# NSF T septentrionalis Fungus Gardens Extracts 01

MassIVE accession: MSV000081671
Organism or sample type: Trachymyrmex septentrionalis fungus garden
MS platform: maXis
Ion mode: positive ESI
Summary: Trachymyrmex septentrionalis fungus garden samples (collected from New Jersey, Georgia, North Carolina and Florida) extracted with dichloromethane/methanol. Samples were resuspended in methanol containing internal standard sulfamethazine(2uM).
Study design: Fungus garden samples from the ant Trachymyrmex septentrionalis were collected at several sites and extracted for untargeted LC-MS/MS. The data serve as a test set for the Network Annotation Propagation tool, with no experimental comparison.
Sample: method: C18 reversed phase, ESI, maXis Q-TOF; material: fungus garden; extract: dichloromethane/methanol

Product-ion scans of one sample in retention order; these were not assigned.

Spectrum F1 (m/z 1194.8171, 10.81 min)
563.2267 (38) / 619.2881 (48) / 675.3585 (91) / 676.3480 (29) / 729.2906 (100) / 730.2870 (27) / 731.4120 (41) / 785.3517 (74) / 786.3530 (48) / 841.4158 (89) / 842.4042 (37) / 897.4734 (72) / 898.4793 (28) / 1194.8257 (42).

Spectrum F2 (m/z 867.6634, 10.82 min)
300.1611 (8) / 316.1509 (9) / 318.1647 (7) / 334.1629 (11) / 344.1496 (14) / 352.1790 (7) / 360.1461 (12) / 362.1574 (100) / 363.1621 (17) / 380.1698 (46) / 381.1710 (16) / 436.2297 (21) / 437.2352 (12) / 864.5811 (14).

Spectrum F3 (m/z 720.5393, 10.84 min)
194.9987 (3) / 278.1394 (4) / 324.1411 (4) / 390.2625 (4) / 436.2688 (6) / 452.2973 (3) / 496.2905 (14) / 497.2835 (4) / 548.3953 (11) / 564.4276 (3) / 608.4135 (48) / 609.4186 (17) / 610.4235 (4) / 720.5383 (100).

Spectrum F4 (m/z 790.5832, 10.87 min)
305.1467 (15) / 330.1667 (12) / 348.1859 (28) / 349.1779 (18) / 394.1851 (18) / 461.3219 (12) / 506.3058 (15) / 618.4515 (11) / 619.4312 (17) / 709.3823 (18) / 730.5449 (14) / 733.5419 (11) / 788.6027 (14) / 790.5817 (100).

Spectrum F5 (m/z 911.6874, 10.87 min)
169.0117 (20) / 207.0390 (17) / 222.9728 (17) / 293.0679 (15) / 359.0369 (26) / 388.1259 (15) / 597.4841 (17) / 599.4938 (16) / 853.7281 (100) / 854.7330 (96) / 855.7244 (18) / 856.7067 (15) / 909.5947 (16) / 909.6487 (17).

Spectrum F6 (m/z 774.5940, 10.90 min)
219.1730 (22) / 221.0777 (14) / 249.0698 (14) / 250.0796 (15) / 267.0854 (44) / 285.0996 (14) / 497.3463 (17) / 511.3619 (100) / 512.3552 (59) / 513.3723 (22) / 554.4070 (14) / 555.4172 (14) / 693.9984 (27) / 759.5541 (19).

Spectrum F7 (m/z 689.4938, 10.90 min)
183.0856 (3) / 221.0467 (3) / 239.0554 (4) / 241.0655 (5) / 361.0423 (4) / 454.0204 (3) / 465.2334 (6) / 537.4896 (3) / 577.3712 (29) / 578.3742 (9) / 579.3688 (6) / 589.4459 (3) / 686.4188 (3) / 689.4957 (100).

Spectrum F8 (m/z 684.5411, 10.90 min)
193.0466 (5) / 194.0541 (8) / 195.0671 (23) / 221.0436 (37) / 239.0551 (100) / 240.0659 (26) / 241.0702 (12) / 257.0661 (13) / 277.1025 (6) / 285.1355 (8) / 295.1121 (11) / 305.1730 (6) / 381.1421 (6) / 398.3086 (5).

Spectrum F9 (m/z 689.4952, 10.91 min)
195.0647 (4) / 223.0578 (3) / 239.0494 (3) / 240.0588 (3) / 251.1435 (3) / 259.0789 (3) / 308.1484 (3) / 465.2439 (9) / 577.3664 (27) / 578.3716 (9) / 579.3651 (3) / 687.4456 (2) / 687.5506 (3) / 689.4956 (100).

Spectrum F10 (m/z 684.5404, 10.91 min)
193.0467 (7) / 195.0652 (7) / 211.0594 (7) / 213.0737 (4) / 221.0439 (29) / 223.0629 (3) / 239.0545 (100) / 240.0573 (12) / 253.0956 (3) / 285.1324 (3) / 295.1133 (8) / 313.1294 (4) / 325.3115 (4) / 496.2661 (3).

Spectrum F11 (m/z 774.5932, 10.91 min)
207.1335 (19) / 221.0800 (19) / 267.0843 (36) / 285.0953 (37) / 325.3105 (21) / 391.2841 (19) / 511.3685 (50) / 512.3612 (44) / 555.4329 (19) / 556.4175 (29) / 647.4729 (19) / 716.5436 (19) / 772.5753 (36) / 774.5870 (100).

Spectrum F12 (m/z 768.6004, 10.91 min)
210.0733 (32) / 278.1384 (38) / 294.1349 (36) / 312.1454 (34) / 322.2006 (27) / 350.1911 (79) / 351.2002 (28) / 368.2094 (55) / 424.2657 (100) / 425.2663 (38) / 442.2820 (35) / 480.3282 (73) / 526.4076 (38) / 554.3989 (34).

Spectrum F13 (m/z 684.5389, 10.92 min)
193.0595 (4) / 195.0679 (9) / 221.0437 (48) / 222.0499 (5) / 233.1814 (5) / 239.0556 (100) / 240.0583 (11) / 241.0553 (4) / 257.0641 (11) / 295.1179 (19) / 306.2104 (3) / 313.1303 (5) / 466.3219 (3) / 681.6928 (3).

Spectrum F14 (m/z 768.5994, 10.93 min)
250.1425 (44) / 276.1234 (40) / 278.1408 (92) / 294.1339 (50) / 322.1285 (53) / 350.1956 (62) / 368.2024 (30) / 391.2807 (36) / 424.2702 (100) / 425.2736 (49) / 442.2811 (46) / 480.3316 (98) / 481.3344 (28) / 554.4039 (30).

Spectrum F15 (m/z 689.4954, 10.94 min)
221.0433 (2) / 223.0602 (2) / 239.0519 (2) / 241.0706 (8) / 297.1335 (3) / 353.1182 (2) / 384.3286 (3) / 420.2759 (2) / 465.2462 (4) / 577.3691 (29) / 578.3756 (7) / 579.3892 (3) / 685.4211 (2) / 689.4959 (100).

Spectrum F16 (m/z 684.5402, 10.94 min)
193.0467 (7) / 195.0650 (14) / 197.0806 (7) / 211.0584 (11) / 221.0427 (68) / 222.0442 (10) / 239.0557 (100) / 240.0566 (13) / 241.0717 (18) / 257.0670 (11) / 258.0726 (11) / 295.1198 (11) / 297.1338 (13) / 680.7832 (4).

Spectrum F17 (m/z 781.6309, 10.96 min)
244.1314 (24) / 246.1460 (37) / 247.1568 (7) / 274.1463 (7) / 290.1381 (32) / 306.1330 (7) / 316.1160 (12) / 318.1297 (18) / 334.1255 (20) / 336.1427 (100) / 337.1412 (24) / 354.1546 (10) / 693.9952 (7) / 778.5534 (7).

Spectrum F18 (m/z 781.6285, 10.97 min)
244.1371 (19) / 246.1485 (40) / 247.1531 (12) / 262.1393 (9) / 290.1378 (72) / 291.1432 (14) / 292.1556 (15) / 316.1184 (16) / 318.1360 (22) / 319.1370 (12) / 336.1433 (100) / 337.1488 (15) / 354.1480 (8) / 392.2124 (16).

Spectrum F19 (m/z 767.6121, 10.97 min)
232.1286 (13) / 244.1348 (16) / 246.1476 (27) / 251.1452 (13) / 276.1216 (18) / 278.1381 (100) / 279.1411 (12) / 294.1392 (28) / 304.1157 (28) / 312.1350 (12) / 322.1263 (42) / 341.1421 (24) / 424.2704 (22) / 554.4046 (14).

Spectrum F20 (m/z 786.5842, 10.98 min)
246.1465 (1) / 279.0816 (1) / 281.1007 (1) / 309.1521 (1) / 336.1461 (2) / 355.0727 (1) / 563.3315 (2) / 672.4466 (3) / 673.4330 (1) / 674.4570 (6) / 675.4518 (2) / 784.1293 (1) / 784.5671 (16) / 786.5833 (100).

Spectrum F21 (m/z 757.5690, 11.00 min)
248.9127 (1) / 431.2422 (1) / 433.2351 (1) / 515.3807 (1) / 561.3899 (1) / 645.4433 (12) / 646.4492 (4) / 691.5126 (2) / 714.4577 (1) / 754.5443 (1) / 754.7004 (1) / 755.4312 (1) / 755.5128 (2) / 757.5708 (100).

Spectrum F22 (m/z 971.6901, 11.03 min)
597.4947 (10) / 603.4225 (9) / 706.0203 (9) / 729.4814 (11) / 772.0759 (14) / 853.7131 (39) / 854.7159 (10) / 856.7505 (9) / 863.5967 (9) / 903.0663 (8) / 911.6630 (20) / 912.6845 (11) / 968.7095 (14) / 971.6904 (100).

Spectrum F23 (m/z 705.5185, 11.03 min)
200.0942 (15) / 308.1901 (17) / 323.1760 (16) / 325.2007 (36) / 353.2615 (16) / 389.3208 (16) / 454.2131 (20) / 492.3458 (16) / 551.4961 (21) / 565.3376 (26) / 579.3608 (30) / 646.5114 (20) / 703.5132 (30) / 705.5225 (100).

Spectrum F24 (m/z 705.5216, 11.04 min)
233.1863 (10) / 241.0385 (14) / 286.1431 (11) / 286.2055 (13) / 300.0787 (13) / 328.2339 (11) / 356.0620 (17) / 422.3001 (11) / 551.5023 (22) / 576.3590 (13) / 579.3587 (13) / 645.5096 (17) / 703.5091 (37) / 705.5228 (100).

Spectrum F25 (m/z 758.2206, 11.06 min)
221.0842 (21) / 225.0392 (28) / 239.0970 (37) / 281.0486 (34) / 299.0617 (100) / 300.0598 (25) / 341.0284 (20) / 355.0694 (38) / 359.0309 (63) / 360.0292 (29) / 415.0317 (74) / 429.0894 (21) / 690.4951 (21) / 756.4880 (33).

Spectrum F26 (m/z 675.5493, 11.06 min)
231.1151 (13) / 261.1262 (14) / 279.1890 (15) / 310.2932 (15) / 335.2675 (12) / 435.2541 (11) / 563.4279 (13) / 564.3976 (40) / 609.5400 (12) / 616.5521 (11) / 673.5193 (20) / 673.6079 (18) / 673.6807 (11) / 675.5521 (100).

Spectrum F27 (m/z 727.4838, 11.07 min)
219.1602 (13) / 397.3710 (10) / 430.2273 (9) / 452.2331 (10) / 503.3210 (13) / 537.4979 (10) / 551.5028 (11) / 580.3556 (9) / 581.3787 (11) / 671.3856 (9) / 706.5059 (13) / 707.5162 (9) / 725.4717 (14) / 727.4774 (100).

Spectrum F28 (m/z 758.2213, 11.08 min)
225.0425 (27) / 239.0945 (37) / 281.0511 (34) / 299.0606 (100) / 300.0606 (26) / 301.0611 (17) / 341.0168 (37) / 355.0718 (32) / 359.0280 (71) / 360.0327 (19) / 415.0359 (56) / 416.0366 (21) / 417.0345 (19) / 429.0889 (27).

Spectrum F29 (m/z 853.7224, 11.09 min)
205.1928 (25) / 240.7273 (24) / 381.3438 (20) / 411.1683 (18) / 571.4771 (23) / 576.5052 (24) / 625.5151 (21) / 705.5249 (23) / 790.5819 (20) / 808.0020 (69) / 809.0024 (18) / 850.5916 (25) / 851.5272 (21) / 853.7175 (100).

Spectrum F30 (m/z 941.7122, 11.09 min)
273.1571 (8) / 395.1814 (7) / 546.4481 (7) / 554.3344 (7) / 634.4215 (7) / 685.8942 (7) / 706.5253 (10) / 721.5284 (7) / 790.5836 (18) / 791.5857 (12) / 821.6282 (7) / 827.7084 (8) / 880.7371 (12) / 941.7167 (100).

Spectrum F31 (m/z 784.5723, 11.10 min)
279.0874 (34) / 290.1306 (24) / 299.1234 (12) / 313.0948 (19) / 333.1649 (14) / 374.0060 (14) / 437.2747 (17) / 452.3396 (14) / 539.4489 (16) / 599.4264 (24) / 613.2679 (16) / 674.4678 (13) / 727.4769 (20) / 784.5689 (100).

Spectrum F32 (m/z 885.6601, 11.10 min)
207.1826 (77) / 237.1188 (87) / 263.1860 (54) / 269.1902 (83) / 367.1022 (100) / 395.2145 (70) / 494.2306 (55) / 524.3583 (55) / 609.2720 (93) / 671.0323 (64) / 828.7336 (60) / 882.6418 (59) / 883.6168 (53) / 883.7463 (53).

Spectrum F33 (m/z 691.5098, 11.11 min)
223.0614 (7) / 241.0710 (10) / 370.2632 (7) / 384.3268 (15) / 465.2560 (8) / 487.4563 (7) / 577.3682 (26) / 579.3940 (18) / 653.5786 (8) / 687.5001 (8) / 688.6708 (9) / 689.4915 (70) / 689.5455 (15) / 691.5017 (100).

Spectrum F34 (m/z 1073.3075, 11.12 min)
297.0842 (30) / 299.0614 (20) / 300.0609 (34) / 355.0699 (100) / 357.0705 (29) / 359.0273 (34) / 371.0987 (49) / 372.1027 (36) / 373.0851 (22) / 416.0330 (20) / 429.0851 (25) / 431.0842 (30) / 445.1180 (23) / 447.1188 (21).

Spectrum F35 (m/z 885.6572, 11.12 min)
217.0990 (10) / 227.1354 (16) / 248.2459 (11) / 252.1212 (10) / 269.0780 (14) / 319.0904 (12) / 344.1469 (11) / 349.1061 (13) / 547.2309 (11) / 553.3056 (12) / 668.5221 (12) / 778.6389 (13) / 881.6990 (13) / 885.6567 (100).

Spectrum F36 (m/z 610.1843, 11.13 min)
239.0944 (33) / 281.0471 (15) / 285.0102 (51) / 286.0127 (10) / 299.0610 (41) / 300.0587 (15) / 301.0569 (10) / 344.9778 (10) / 355.0700 (100) / 356.0686 (35) / 357.0619 (12) / 400.9812 (21) / 415.0410 (10) / 418.9941 (13).

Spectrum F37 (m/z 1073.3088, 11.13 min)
299.0641 (79) / 355.0679 (100) / 356.0685 (41) / 357.0647 (39) / 359.0296 (41) / 361.0246 (18) / 371.1026 (60) / 415.0347 (23) / 416.0413 (18) / 429.0855 (49) / 430.0874 (40) / 431.0818 (18) / 445.1191 (29) / 462.2029 (18).

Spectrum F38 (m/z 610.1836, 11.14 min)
221.0840 (15) / 239.0950 (45) / 267.0002 (19) / 281.0501 (15) / 285.0104 (41) / 286.0089 (14) / 299.0625 (53) / 300.0627 (10) / 355.0694 (100) / 356.0712 (38) / 357.0644 (14) / 400.9860 (13) / 415.0350 (12) / 418.9973 (16).

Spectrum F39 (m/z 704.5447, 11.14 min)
190.1176 (11) / 245.1154 (14) / 286.1439 (62) / 304.1537 (53) / 322.1640 (100) / 323.1660 (21) / 350.1598 (54) / 351.1619 (12) / 434.2894 (67) / 435.2946 (17) / 462.2848 (27) / 546.4191 (12) / 592.4158 (17) / 704.5443 (37).

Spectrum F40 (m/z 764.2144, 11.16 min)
281.0513 (43) / 299.0624 (74) / 300.0615 (57) / 301.0596 (100) / 343.0170 (38) / 357.0706 (45) / 359.0247 (47) / 361.0234 (62) / 416.0376 (41) / 417.0328 (43) / 431.0852 (45) / 432.0869 (37) / 505.1033 (52) / 705.5007 (48).

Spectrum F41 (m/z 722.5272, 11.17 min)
194.9989 (15) / 257.0551 (16) / 277.0263 (16) / 327.0678 (13) / 390.2637 (17) / 555.3133 (16) / 577.4555 (14) / 579.3665 (46) / 580.3578 (14) / 580.3873 (18) / 705.4995 (100) / 706.5075 (48) / 719.5564 (20) / 719.7169 (16).

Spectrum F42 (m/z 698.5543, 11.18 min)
181.0468 (23) / 208.0805 (18) / 209.0732 (18) / 230.1109 (21) / 231.1739 (14) / 235.0594 (25) / 235.0855 (15) / 237.1480 (22) / 253.0679 (100) / 262.2643 (19) / 325.2051 (18) / 373.0929 (14) / 482.4142 (15) / 575.5065 (17).

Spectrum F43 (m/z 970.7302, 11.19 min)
365.1193 (22) / 402.1965 (14) / 422.2116 (13) / 433.2560 (16) / 522.2203 (17) / 609.9906 (13) / 684.0057 (19) / 853.7324 (35) / 854.7267 (20) / 855.7218 (14) / 911.6655 (18) / 968.7189 (24) / 969.0770 (16) / 970.7305 (100).

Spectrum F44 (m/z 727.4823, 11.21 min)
265.2523 (3) / 308.2968 (5) / 328.0739 (3) / 347.1942 (3) / 417.2647 (3) / 422.3448 (3) / 580.3802 (4) / 616.3966 (3) / 669.5751 (3) / 685.4199 (3) / 706.5010 (7) / 707.5199 (4) / 725.4527 (6) / 727.4865 (100).

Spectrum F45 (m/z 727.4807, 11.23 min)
191.1064 (3) / 194.9979 (3) / 255.1223 (3) / 453.2216 (3) / 454.2142 (4) / 580.3707 (6) / 618.4429 (3) / 706.4883 (4) / 707.5009 (4) / 719.9880 (3) / 724.6558 (3) / 725.1461 (3) / 725.4821 (3) / 727.4824 (100).

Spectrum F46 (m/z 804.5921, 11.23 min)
219.2196 (5) / 240.0642 (6) / 247.0994 (6) / 541.1229 (5) / 604.4531 (6) / 605.4811 (5) / 683.5951 (5) / 689.5789 (4) / 693.4655 (5) / 743.5490 (9) / 766.6717 (5) / 802.5817 (11) / 802.7047 (4) / 804.5972 (100).

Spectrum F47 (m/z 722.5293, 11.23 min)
239.2083 (15) / 327.0710 (19) / 327.2610 (17) / 453.2194 (38) / 454.2230 (30) / 579.3632 (100) / 580.3564 (54) / 581.3705 (24) / 650.4446 (15) / 705.5060 (98) / 706.4988 (85) / 707.5054 (28) / 719.5846 (19) / 720.7729 (19).

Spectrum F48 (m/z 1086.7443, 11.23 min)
221.0860 (8) / 296.0977 (7) / 325.1429 (7) / 355.2739 (9) / 359.0272 (7) / 382.1662 (10) / 491.0380 (7) / 759.9073 (9) / 827.7232 (9) / 922.7868 (8) / 960.1749 (8) / 971.7900 (8) / 1084.7321 (17) / 1086.7479 (100).

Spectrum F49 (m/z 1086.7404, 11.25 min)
194.1205 (13) / 236.1707 (13) / 381.1500 (10) / 430.0880 (9) / 464.1648 (10) / 494.2874 (16) / 686.4549 (16) / 802.6240 (12) / 921.5167 (9) / 1003.6642 (12) / 1025.7158 (9) / 1084.7174 (20) / 1084.8528 (11) / 1086.7415 (100).

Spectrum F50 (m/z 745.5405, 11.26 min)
190.9737 (10) / 264.1258 (9) / 305.1302 (8) / 334.1727 (8) / 387.4122 (12) / 549.4754 (10) / 578.4373 (8) / 592.4583 (16) / 615.3915 (23) / 616.4000 (14) / 741.5120 (8) / 742.5100 (19) / 743.4971 (8) / 745.5441 (100).

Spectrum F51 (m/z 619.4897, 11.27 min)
205.0204 (7) / 222.0984 (10) / 372.9444 (6) / 411.3638 (7) / 467.4314 (6) / 505.3408 (9) / 507.3548 (15) / 508.3651 (9) / 509.3784 (6) / 520.1617 (6) / 558.4664 (5) / 617.4738 (39) / 617.5847 (11) / 619.4886 (100).

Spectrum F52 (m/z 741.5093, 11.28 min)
176.9919 (7) / 204.1499 (9) / 240.1118 (9) / 281.0400 (5) / 299.2710 (5) / 315.1601 (6) / 361.2334 (5) / 383.2279 (5) / 567.7784 (5) / 653.5056 (5) / 683.4819 (7) / 737.6371 (5) / 739.5255 (5) / 741.5043 (100).

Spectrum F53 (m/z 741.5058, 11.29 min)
198.9724 (14) / 211.0962 (7) / 258.2290 (6) / 265.1455 (5) / 331.2647 (7) / 359.3122 (6) / 501.2718 (5) / 641.4911 (5) / 647.4395 (7) / 699.6949 (6) / 726.6077 (5) / 739.4417 (11) / 739.5063 (8) / 741.5016 (100).

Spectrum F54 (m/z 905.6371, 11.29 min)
208.0350 (19) / 225.0451 (26) / 245.2236 (18) / 300.0633 (19) / 309.2818 (20) / 311.0117 (21) / 355.0791 (39) / 356.0550 (20) / 429.0926 (44) / 453.1563 (19) / 841.5300 (26) / 902.0858 (27) / 903.6105 (91) / 905.6411 (100).

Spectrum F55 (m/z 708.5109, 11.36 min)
439.1961 (7) / 495.2640 (51) / 496.2654 (13) / 551.3292 (100) / 552.3277 (28) / 607.3914 (58) / 608.3932 (30) / 647.4339 (8) / 663.4532 (34) / 664.4612 (17) / 687.4473 (15) / 705.4986 (8) / 705.8128 (6) / 706.4991 (11).

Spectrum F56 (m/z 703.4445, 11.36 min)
400.9740 (6) / 453.2263 (9) / 495.2682 (16) / 551.3396 (6) / 579.3521 (7) / 647.4144 (6) / 685.4314 (100) / 686.4402 (66) / 687.4427 (19) / 688.4380 (5) / 699.4423 (5) / 701.4114 (8) / 701.6376 (6) / 703.4487 (6).

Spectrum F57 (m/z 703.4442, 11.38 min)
210.1894 (5) / 322.1556 (7) / 327.0754 (10) / 350.1559 (11) / 453.2136 (8) / 551.3248 (17) / 579.3594 (21) / 607.3962 (10) / 679.4245 (6) / 685.4358 (100) / 686.4416 (56) / 687.4316 (11) / 701.2592 (5) / 701.4092 (6).

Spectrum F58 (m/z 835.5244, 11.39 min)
225.0449 (18) / 283.0469 (12) / 285.0077 (14) / 299.0624 (61) / 300.0575 (34) / 341.0214 (12) / 355.0658 (100) / 356.0714 (39) / 357.0667 (14) / 358.0715 (22) / 359.0277 (25) / 416.0298 (12) / 430.0851 (20) / 431.0894 (14).

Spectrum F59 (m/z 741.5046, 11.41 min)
177.1611 (5) / 195.0019 (4) / 259.2429 (6) / 261.1824 (6) / 323.2899 (6) / 402.3393 (4) / 517.4321 (6) / 551.5165 (5) / 685.4308 (42) / 687.4462 (5) / 738.5275 (6) / 739.0352 (5) / 739.6449 (5) / 741.5009 (100).

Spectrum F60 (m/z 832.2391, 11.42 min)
221.0850 (22) / 225.0426 (12) / 239.0941 (44) / 240.0932 (11) / 281.0514 (16) / 299.0594 (47) / 300.0583 (14) / 355.0688 (100) / 356.0707 (32) / 357.0639 (15) / 359.0275 (21) / 415.0382 (23) / 416.0353 (11) / 429.0892 (14).
